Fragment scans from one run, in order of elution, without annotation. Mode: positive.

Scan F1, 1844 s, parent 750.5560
303.1255; 16%,
337.2338; 11%,
341.2198; 6%,
408.3779; 5%,
442.1714; 5%,
464.4328; 5%,
476.4575; 9%,
479.0793; 5%,
512.2480; 5%,
523.2617; 6%,
543.2682; 5%,
561.4824; 5%,
574.4759; 5%,
576.4993; 5%,
614.3406; 14%,
615.0585; 9%,
620.3311; 15%,
626.6683; 7%,
640.3022; 6%,
646.7376; 6%,
650.9497; 6%,
662.5098; 9%,
663.5323; 13%,
665.4002; 15%,
668.2995; 7%,
673.4622; 6%,
690.4350; 36%,
691.3984; 15%,
692.3622; 26%,
702.6316; 4%,
704.5038; 5%,
714.7437; 20%,
715.6011; 12%,
732.5027; 55%,
733.4417; 24%,
750.5464; 100%

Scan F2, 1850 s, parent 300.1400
98.0033; 18%,
144.0002; 5%,
161.1002; 4%,
168.0010; 8%,
194.0995; 8%,
200.1798; 12%,
210.2654; 26%,
217.9158; 6%,
219.2343; 31%,
227.0089; 4%,
240.0527; 13%,
242.0805; 8%,
272.3194; 31%,
283.1845; 100%

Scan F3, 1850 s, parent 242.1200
80.9670; 5%,
98.0521; 12%,
122.9135; 4%,
140.0818; 4%,
167.0047; 4%,
169.1156; 20%,
182.0328; 100%,
183.0160; 8%,
184.1342; 4%,
196.1790; 10%,
199.9541; 18%,
206.0823; 8%,
223.1654; 19%,
224.0874; 76%,
225.2377; 26%

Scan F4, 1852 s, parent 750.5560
314.2248; 14%,
370.2280; 23%,
441.3902; 15%,
462.2292; 15%,
476.2297; 12%,
479.2581; 11%,
504.3886; 13%,
543.8182; 13%,
548.4862; 14%,
563.4215; 17%,
573.1711; 11%,
580.4429; 15%,
592.2324; 17%,
614.1080; 20%,
614.9393; 19%,
620.4503; 24%,
626.6324; 17%,
635.3848; 21%,
648.5435; 16%,
663.3016; 29%,
665.3759; 36%,
666.1281; 12%,
676.2992; 31%,
687.8100; 11%,
689.6301; 11%,
690.4736; 58%,
691.3838; 26%,
692.3962; 81%,
693.2666; 11%,
704.4919; 15%,
713.8364; 17%,
714.8899; 12%,
715.6567; 13%,
731.5563; 30%,
732.6169; 100%,
733.5601; 83%

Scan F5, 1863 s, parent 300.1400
99.1194; 35%,
108.0016; 5%,
111.8659; 9%,
121.9949; 8%,
123.0163; 21%,
128.0575; 21%,
139.9224; 11%,
168.0008; 24%,
171.2018; 28%,
222.8741; 41%,
226.1342; 21%,
227.0207; 9%,
236.2770; 4%,
237.1411; 13%,
240.0857; 24%,
241.2636; 17%,
242.0881; 7%,
244.1941; 16%,
245.0192; 12%,
252.1110; 25%,
254.2046; 33%,
260.1151; 5%,
264.0566; 8%,
272.1490; 23%,
282.1584; 62%,
283.2027; 100%

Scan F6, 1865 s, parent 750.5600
272.2511; 9%,
319.2189; 9%,
322.1772; 10%,
488.3698; 11%,
497.2872; 9%,
544.2191; 15%,
556.4052; 16%,
575.3483; 9%,
604.5228; 9%,
607.1517; 10%,
614.0649; 34%,
614.8984; 11%,
618.9988; 11%,
626.6290; 13%,
631.9760; 11%,
636.3004; 15%,
642.8726; 10%,
648.1183; 16%,
661.5306; 10%,
662.4253; 11%,
663.4987; 21%,
665.1829; 48%,
676.3982; 9%,
687.7117; 10%,
688.5237; 15%,
690.4041; 100%,
691.6600; 26%,
692.4772; 67%,
704.3430; 11%,
705.1483; 9%,
706.3711; 21%,
714.8130; 17%,
715.5443; 21%,
731.4569; 54%,
732.5223; 70%,
733.5069; 50%

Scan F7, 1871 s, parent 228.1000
95.0780; 4%,
100.0587; 4%,
109.1263; 7%,
109.9295; 4%,
122.0059; 7%,
127.1710; 6%,
133.9366; 5%,
140.0567; 7%,
150.0825; 18%,
151.0496; 13%,
153.9150; 4%,
155.1855; 8%,
164.0908; 4%,
164.8887; 8%,
167.9648; 47%,
169.1505; 33%,
170.1471; 43%,
175.2133; 5%,
182.2281; 34%,
183.0822; 5%,
186.1506; 14%,
187.0928; 32%,
192.0594; 35%,
193.2022; 19%,
199.1883; 4%,
200.1521; 8%,
205.2120; 5%,
210.1241; 100%,
211.1987; 46%

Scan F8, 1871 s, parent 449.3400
104.9926; 35%,
109.1016; 60%,
123.0414; 54%,
123.1173; 49%,
193.0843; 40%,
225.2502; 28%,
232.0092; 39%,
251.9418; 35%,
263.0953; 28%,
337.2329; 48%,
361.3024; 46%,
389.2259; 33%,
389.3342; 30%,
431.3103; 100%

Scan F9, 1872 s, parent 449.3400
151.1760; 5%,
193.0819; 5%,
223.1367; 4%,
261.3274; 4%,
263.0173; 7%,
292.7096; 4%,
305.0572; 5%,
313.2169; 9%,
319.2724; 7%,
331.2725; 6%,
333.3491; 5%,
335.1486; 8%,
337.3124; 7%,
343.3770; 5%,
349.2483; 15%,
361.2827; 19%,
364.0798; 5%,
367.2898; 6%,
369.2469; 5%,
375.3401; 7%,
389.2534; 43%,
390.0639; 4%,
391.2740; 13%,
403.4521; 6%,
405.3647; 4%,
413.3376; 12%,
417.4316; 4%,
430.2046; 4%,
431.3412; 100%,
432.2733; 11%,
440.3649; 15%

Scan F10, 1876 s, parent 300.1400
73.0198; 11%,
113.0329; 30%,
113.9681; 50%,
128.1395; 20%,
159.0444; 27%,
186.1013; 9%,
194.0119; 59%,
217.9806; 7%,
220.1653; 24%,
232.2682; 5%,
236.2275; 27%,
238.7621; 13%,
240.2812; 7%,
244.2201; 13%,
245.2672; 23%,
250.2902; 16%,
252.2818; 18%,
253.7638; 28%,
281.6907; 9%,
282.3484; 39%,
283.0947; 100%

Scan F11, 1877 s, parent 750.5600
403.2022; 22%,
478.0189; 15%,
488.1497; 17%,
490.2150; 30%,
491.4695; 14%,
512.4412; 16%,
519.0356; 22%,
520.4430; 22%,
530.5363; 21%,
560.2181; 19%,
577.7190; 19%,
586.8011; 13%,
591.3780; 13%,
614.1410; 34%,
615.1127; 17%,
620.3557; 30%,
626.5347; 24%,
656.5843; 18%,
663.3306; 45%,
664.8529; 30%,
666.0466; 29%,
670.3043; 15%,
677.4387; 16%,
690.1896; 83%,
691.2134; 37%,
692.3297; 100%,
694.3270; 15%,
697.2767; 17%,
704.5805; 50%,
706.3911; 19%,
708.5069; 15%,
714.6863; 34%,
716.4755; 19%,
731.6434; 50%,
732.6013; 98%,
733.5024; 41%

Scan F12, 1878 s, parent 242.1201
98.0682; 6%,
123.0886; 4%,
168.9657; 22%,
170.2120; 5%,
181.9637; 100%,
183.1173; 9%,
183.9921; 13%,
196.1581; 8%,
200.0836; 10%,
205.2346; 7%,
214.1515; 9%,
224.2402; 53%,
225.2231; 21%

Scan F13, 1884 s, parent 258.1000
136.9120; 9%,
139.0352; 4%,
147.1344; 5%,
158.0523; 6%,
162.9907; 5%,
169.9440; 6%,
171.8041; 7%,
185.2008; 7%,
191.1452; 6%,
197.1740; 8%,
198.0378; 9%,
199.1053; 4%,
212.2612; 12%,
213.0645; 9%,
216.2434; 10%,
223.1396; 6%,
224.0470; 5%,
240.1516; 37%,
241.0519; 100%

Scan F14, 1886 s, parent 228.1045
96.0107; 6%,
99.0467; 6%,
105.9450; 6%,
108.0459; 6%,
112.0380; 17%,
122.0317; 13%,
123.0229; 11%,
125.0649; 8%,
134.0500; 6%,
139.0970; 14%,
149.0197; 5%,
155.1161; 21%,
155.9554; 5%,
158.1334; 5%,
168.0202; 78%,
169.0165; 10%,
170.0435; 76%,
172.2190; 11%,
181.1887; 7%,
182.2071; 22%,
183.0134; 5%,
186.0815; 22%,
187.0034; 15%,
187.8707; 8%,
192.1921; 49%,
193.1510; 15%,
210.0444; 100%,
211.1147; 59%,
225.0172; 8%

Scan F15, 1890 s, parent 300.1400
83.0615; 7%,
109.0042; 8%,
127.9437; 8%,
158.8719; 9%,
183.1388; 18%,
202.0191; 6%,
207.0595; 51%,
211.0298; 14%,
221.9535; 4%,
237.0230; 9%,
241.0273; 18%,
242.1051; 19%,
242.9624; 11%,
245.1888; 21%,
254.2910; 8%,
265.1725; 12%,
266.1337; 10%,
282.1690; 31%,
283.0984; 100%

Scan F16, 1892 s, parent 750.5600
336.3632; 11%,
381.2689; 10%,
416.2466; 9%,
418.2004; 9%,
427.1990; 8%,
432.3591; 9%,
439.9686; 10%,
441.1862; 8%,
488.4063; 12%,
503.3250; 11%,
559.3340; 8%,
574.2645; 9%,
576.1163; 9%,
586.3329; 12%,
614.3048; 33%,
615.1877; 35%,
626.5661; 12%,
630.5638; 11%,
636.3766; 19%,
662.5372; 17%,
663.3736; 19%,
665.1491; 60%,
665.9538; 13%,
675.6373; 14%,
676.5292; 8%,
690.4697; 36%,
691.4092; 24%,
692.3266; 49%,
693.3065; 11%,
704.6505; 21%,
714.6428; 27%,
715.4653; 15%,
716.6039; 12%,
731.6400; 13%,
732.5840; 100%,
733.5699; 39%

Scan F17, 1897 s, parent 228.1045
121.9429; 7%,
124.0537; 6%,
128.0767; 12%,
138.0530; 10%,
148.1592; 7%,
151.1384; 5%,
152.1552; 7%,
154.1541; 11%,
164.1566; 5%,
165.2147; 5%,
168.0433; 47%,
168.9920; 38%,
169.9509; 21%,
171.1191; 6%,
182.0587; 14%,
183.1763; 8%,
186.1017; 19%,
186.9793; 25%,
191.1814; 4%,
192.1125; 23%,
193.0194; 9%,
194.0792; 5%,
210.1270; 100%,
211.1487; 46%,
222.9895; 9%

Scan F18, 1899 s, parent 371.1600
122.9435; 8%,
128.9567; 12%,
133.1160; 9%,
146.9686; 11%,
158.9160; 9%,
177.1524; 8%,
181.0453; 8%,
183.1674; 7%,
197.0912; 7%,
209.0936; 5%,
211.0950; 11%,
215.1796; 6%,
218.2557; 6%,
219.1341; 6%,
223.1095; 8%,
229.2458; 8%,
239.1132; 7%,
241.1066; 10%,
243.2864; 6%,
246.8829; 7%,
248.2316; 7%,
255.1328; 9%,
258.2774; 10%,
259.1471; 33%,
267.1573; 6%,
268.2509; 16%,
283.1225; 12%,
297.3095; 9%,
310.3509; 6%,
311.1352; 18%,
312.0074; 6%,
313.1008; 8%,
314.1739; 5%,
353.1729; 42%,
354.2462; 9%,
355.0687; 100%

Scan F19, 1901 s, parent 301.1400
100.0311; 1%,
113.0851; 1%,
122.9476; 1%,
158.9126; 4%,
171.0020; 1%,
195.0346; 1%,
203.0952; 1%,
207.0993; 2%,
213.2644; 1%,
240.1539; 5%,
241.1847; 2%,
245.2125; 13%,
259.1906; 2%,
272.9891; 2%,
283.1859; 9%,
284.2085; 3%,
301.1426; 100%

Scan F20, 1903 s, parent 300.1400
73.0992; 29%,
83.0924; 16%,
110.8941; 19%,
114.0579; 56%,
122.0676; 17%,
126.1541; 16%,
171.0933; 40%,
172.0402; 13%,
175.0154; 8%,
181.1176; 16%,
191.9750; 5%,
204.1771; 12%,
210.1830; 15%,
211.2608; 15%,
227.2440; 8%,
240.1525; 53%,
255.2358; 53%,
281.1250; 18%,
282.2554; 76%,
283.1906; 100%

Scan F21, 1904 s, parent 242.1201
81.0320; 5%,
98.0696; 22%,
98.9430; 6%,
106.0448; 5%,
128.1056; 5%,
130.0782; 13%,
133.0067; 6%,
138.0632; 5%,
163.0406; 4%,
168.1647; 12%,
169.1913; 29%,
172.0473; 4%,
181.0526; 4%,
181.9077; 100%,
182.9901; 24%,
184.0500; 6%,
196.1158; 22%,
198.1128; 8%,
200.1071; 23%,
206.1456; 7%,
207.1451; 5%,
208.2244; 5%,
214.0700; 8%,
215.9914; 6%,
223.0499; 7%,
224.0375; 72%,
225.0778; 22%

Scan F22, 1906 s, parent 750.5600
298.1834; 11%,
464.9615; 11%,
479.5139; 12%,
493.3296; 8%,
504.2849; 10%,
530.1560; 10%,
550.1927; 7%,
560.2847; 8%,
592.2526; 10%,
602.5751; 10%,
614.2853; 7%,
618.5762; 8%,
622.8580; 9%,
626.5291; 11%,
632.0952; 8%,
635.4553; 7%,
650.6003; 8%,
663.4197; 26%,
665.0686; 53%,
665.8696; 13%,
667.5511; 13%,
668.5734; 9%,
669.4198; 11%,
672.9967; 7%,
687.4468; 13%,
690.6208; 72%,
691.5175; 11%,
692.3814; 58%,
693.3761; 15%,
698.4835; 9%,
702.7974; 9%,
706.4927; 10%,
715.4523; 15%,
716.5657; 11%,
732.5143; 100%,
733.5477; 53%

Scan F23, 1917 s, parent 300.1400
84.0903; 5%,
120.9258; 6%,
139.1641; 6%,
141.1076; 8%,
183.1883; 17%,
214.9836; 7%,
228.1903; 9%,
230.1039; 12%,
238.0988; 6%,
240.0703; 19%,
241.1886; 12%,
243.1977; 7%,
245.1533; 10%,
257.1401; 6%,
258.2339; 9%,
271.2538; 4%,
282.2361; 14%,
283.3217; 100%

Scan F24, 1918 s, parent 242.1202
81.0326; 4%,
98.1137; 11%,
101.0761; 5%,
139.0431; 5%,
142.1553; 4%,
151.0638; 4%,
154.1892; 5%,
169.0739; 23%,
181.1349; 11%,
182.0349; 83%,
182.9784; 14%,
195.0612; 4%,
196.0967; 13%,
199.0844; 21%,
200.1994; 12%,
224.1134; 100%,
225.2376; 31%

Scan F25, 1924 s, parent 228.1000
95.0513; 6%,
97.0560; 11%,
110.1196; 4%,
112.1301; 11%,
114.0536; 13%,
125.1121; 7%,
126.1286; 7%,
129.1628; 6%,
130.0072; 8%,
140.0703; 29%,
143.1117; 13%,
150.1473; 4%,
153.1739; 9%,
156.0630; 14%,
168.1222; 78%,
169.0976; 40%,
170.0318; 64%,
175.1712; 12%,
182.2002; 39%,
184.1956; 6%,
186.9265; 60%,
187.9875; 6%,
192.1605; 56%,
193.0894; 21%,
196.1664; 6%,
198.1226; 10%,
199.0849; 7%,
210.2029; 100%,
211.1932; 78%,
224.1497; 11%

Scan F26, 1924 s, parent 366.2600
101.0596; 41%,
104.0697; 33%,
122.9960; 33%,
123.0791; 37%,
126.0027; 35%,
130.9821; 34%,
149.0306; 39%,
179.0115; 34%,
183.0372; 37%,
236.2181; 33%,
286.0455; 33%,
330.2081; 36%,
341.9488; 39%,
348.2155; 100%,
349.3119; 45%,
349.3412; 46%

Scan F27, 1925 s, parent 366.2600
88.1194; 7%,
109.0622; 9%,
178.1015; 12%,
179.2169; 8%,
193.1343; 11%,
210.0314; 6%,
222.1581; 6%,
223.0025; 6%,
224.1045; 9%,
230.0694; 9%,
234.1713; 6%,
235.0788; 6%,
236.0887; 8%,
240.0906; 6%,
241.1735; 6%,
252.0950; 6%,
253.0793; 6%,
265.1022; 19%,
279.1111; 26%,
284.1877; 8%,
290.2000; 11%,
303.1605; 7%,
305.1341; 7%,
306.0688; 44%,
307.1377; 25%,
308.1179; 17%,
309.1604; 22%,
320.3012; 13%,
321.3307; 7%,
323.1496; 7%,
324.3308; 9%,
330.2526; 13%,
331.2555; 15%,
338.2881; 7%,
348.1705; 100%,
349.1788; 80%

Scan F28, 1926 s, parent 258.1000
76.1068; 8%,
95.0562; 5%,
98.0240; 5%,
155.9559; 6%,
157.1549; 6%,
157.8716; 7%,
167.2151; 7%,
168.1484; 13%,
173.2002; 6%,
181.1147; 5%,
184.8936; 9%,
196.0178; 4%,
198.0917; 32%,
199.1681; 9%,
207.1725; 4%,
215.1754; 7%,
216.1222; 10%,
217.9827; 6%,
222.9955; 15%,
230.1916; 5%,
240.2042; 45%,
241.1764; 100%,
248.7937; 4%

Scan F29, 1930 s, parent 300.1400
117.0148; 13%,
123.0419; 18%,
128.0558; 37%,
136.1068; 36%,
136.9413; 28%,
142.1244; 35%,
147.0490; 31%,
152.0444; 14%,
158.9967; 19%,
163.8520; 14%,
173.0811; 29%,
194.0963; 70%,
195.0190; 30%,
200.0463; 14%,
238.0811; 7%,
240.0221; 25%,
241.1876; 35%,
242.0495; 10%,
245.2377; 48%,
254.2056; 31%,
255.1395; 42%,
258.1030; 11%,
269.9457; 7%,
272.2060; 7%,
282.3166; 97%,
283.1125; 100%

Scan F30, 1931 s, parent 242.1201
99.0842; 7%,
106.1433; 5%,
123.1239; 5%,
142.0686; 8%,
154.0961; 4%,
160.0963; 4%,
164.1443; 6%,
164.9233; 5%,
167.1386; 5%,
168.9642; 22%,
181.9882; 100%,
182.9579; 22%,
183.9749; 10%,
185.1335; 5%,
196.1536; 7%,
199.9441; 15%,
205.9402; 8%,
214.1038; 4%,
223.0707; 8%,
224.1111; 65%,
225.1624; 27%

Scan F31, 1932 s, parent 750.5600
168.0159; 29%,
279.7872; 20%,
377.1927; 19%,
381.4350; 18%,
445.2188; 26%,
478.1199; 21%,
501.5558; 21%,
502.3372; 18%,
511.4372; 26%,
556.9980; 21%,
576.7485; 18%,
588.3814; 22%,
604.6053; 19%,
614.0831; 31%,
614.9834; 57%,
619.2457; 24%,
620.4593; 26%,
629.6917; 19%,
634.2181; 25%,
636.4128; 20%,
662.2194; 58%,
663.3500; 55%,
665.0576; 98%,
689.8499; 35%,
690.5633; 84%,
691.5203; 34%,
692.3730; 100%,
693.4560; 37%,
705.6420; 36%,
714.3275; 23%,
715.6655; 45%,
716.5384; 18%,
721.3972; 24%,
731.7761; 44%,
732.5422; 75%,
733.5854; 48%

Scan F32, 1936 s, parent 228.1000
72.1030; 5%,
95.0882; 4%,
110.1410; 6%,
126.1442; 5%,
127.0738; 5%,
140.0518; 10%,
141.9944; 16%,
150.0374; 10%,
151.1656; 9%,
154.1690; 10%,
166.2033; 5%,
168.0874; 64%,
170.2197; 40%,
171.9179; 8%,
182.1227; 25%,
187.2026; 37%,
192.2158; 33%,
193.1872; 15%,
200.1035; 6%,
210.1908; 100%,
211.1743; 60%

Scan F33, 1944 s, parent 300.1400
125.0477; 6%,
136.9804; 26%,
166.8598; 13%,
168.1432; 38%,
205.1545; 28%,
212.0983; 41%,
214.0009; 25%,
225.8391; 33%,
226.9663; 47%,
234.0559; 7%,
236.1667; 21%,
240.0788; 100%,
244.9887; 48%,
253.1269; 47%,
254.1690; 38%,
258.0210; 16%,
263.9655; 20%,
265.0880; 86%,
272.3315; 47%,
282.1437; 44%,
283.1806; 99%

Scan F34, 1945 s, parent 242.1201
98.0699; 10%,
121.9917; 6%,
123.1082; 4%,
124.0617; 4%,
140.1086; 8%,
151.1323; 4%,
154.0832; 5%,
168.1191; 6%,
168.9763; 19%,
179.1182; 5%,
182.0534; 100%,
183.0372; 23%,
184.0267; 13%,
186.1434; 9%,
196.2483; 16%,
197.0138; 7%,
198.1413; 5%,
199.2415; 27%,
200.0897; 15%,
200.8895; 6%,
206.1499; 10%,
214.1416; 10%,
223.0134; 5%,
224.0633; 84%,
225.0986; 32%,
242.1198; 9%

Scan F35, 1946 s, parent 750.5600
372.0528; 21%,
390.3039; 15%,
416.2134; 27%,
424.1492; 16%,
466.2461; 22%,
533.4830; 17%,
534.6008; 15%,
562.3278; 19%,
575.5688; 15%,
576.6871; 21%,
607.3606; 26%,
613.3655; 16%,
614.2251; 27%,
615.1612; 33%,
618.3766; 26%,
632.3743; 47%,
633.4213; 15%,
646.5047; 19%,
662.5593; 20%,
663.4615; 70%,
665.1071; 72%,
666.0147; 23%,
672.4656; 25%,
682.4505; 16%,
687.0848; 25%,
690.3187; 100%,
691.3473; 34%,
692.3194; 71%,
693.3250; 31%,
697.6463; 22%,
714.5099; 22%,
715.5078; 52%,
731.6011; 31%,
732.5991; 76%,
733.4331; 73%,
741.1599; 18%

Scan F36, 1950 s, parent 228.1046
99.9763; 9%,
111.1061; 6%,
112.1430; 4%,
121.9804; 5%,
122.8633; 13%,
134.0857; 7%,
148.1063; 6%,
150.0924; 10%,
154.0549; 15%,
156.1261; 6%,
162.1624; 4%,
164.0632; 5%,
168.1599; 26%,
169.0568; 27%,
170.0626; 43%,
172.2064; 4%,
175.2061; 5%,
182.0642; 11%,
185.0271; 4%,
186.2322; 19%,
187.0143; 14%,
193.1087; 11%,
200.1107; 6%,
210.1389; 100%,
211.0029; 91%

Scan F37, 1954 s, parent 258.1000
110.0545; 4%,
119.0193; 6%,
124.1276; 4%,
125.0107; 5%,
144.0346; 6%,
165.0365; 5%,
168.0192; 9%,
182.0962; 6%,
185.1328; 5%,
197.1653; 7%,
198.0057; 19%,
199.0064; 12%,
200.0141; 9%,
212.2012; 10%,
213.1754; 5%,
216.1504; 16%,
217.0750; 7%,
222.1230; 6%,
230.1387; 12%,
240.0920; 69%,
241.0928; 100%

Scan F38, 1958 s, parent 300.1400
97.9893; 13%,
106.0341; 9%,
111.9224; 6%,
114.1147; 24%,
150.0746; 32%,
152.0282; 7%,
164.2153; 8%,
167.1286; 7%,
198.1296; 19%,
209.1573; 8%,
240.2599; 14%,
240.9957; 33%,
245.1136; 29%,
249.0719; 5%,
258.3016; 11%,
264.2126; 8%,
282.2811; 100%,
283.2028; 59%

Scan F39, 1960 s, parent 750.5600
440.4103; 14%,
450.3369; 13%,
451.0865; 19%,
467.1907; 14%,
489.2678; 16%,
490.4487; 13%,
518.3018; 36%,
546.2621; 13%,
548.4114; 15%,
562.3654; 29%,
614.1462; 88%,
615.1048; 25%,
618.4330; 18%,
620.5041; 19%,
626.5223; 32%,
628.1400; 13%,
632.3965; 20%,
637.4665; 16%,
661.1768; 14%,
662.4121; 25%,
663.4198; 89%,
665.0728; 91%,
666.0045; 25%,
668.1977; 14%,
679.2993; 14%,
690.1033; 79%,
691.2312; 63%,
692.3151; 100%,
693.2638; 16%,
702.3224; 16%,
705.3087; 14%,
713.7401; 14%,
714.4645; 20%,
715.5905; 25%,
732.4440; 76%,
733.4891; 89%

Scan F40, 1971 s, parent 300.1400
72.0913; 23%,
83.0126; 4%,
92.9668; 24%,
94.9438; 10%,
114.0307; 6%,
124.0809; 23%,
145.9996; 5%,
151.9714; 10%,
168.1420; 11%,
171.0395; 4%,
179.1623; 39%,
196.2070; 5%,
198.8369; 16%,
204.0242; 13%,
215.9880; 6%,
226.1030; 17%,
227.1773; 41%,
237.1986; 12%,
239.9478; 5%,
245.1093; 46%,
264.0570; 21%,
266.1520; 38%,
272.3037; 5%,
282.1328; 94%,
283.2615; 100%

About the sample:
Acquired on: LTQ Velos ETD
Run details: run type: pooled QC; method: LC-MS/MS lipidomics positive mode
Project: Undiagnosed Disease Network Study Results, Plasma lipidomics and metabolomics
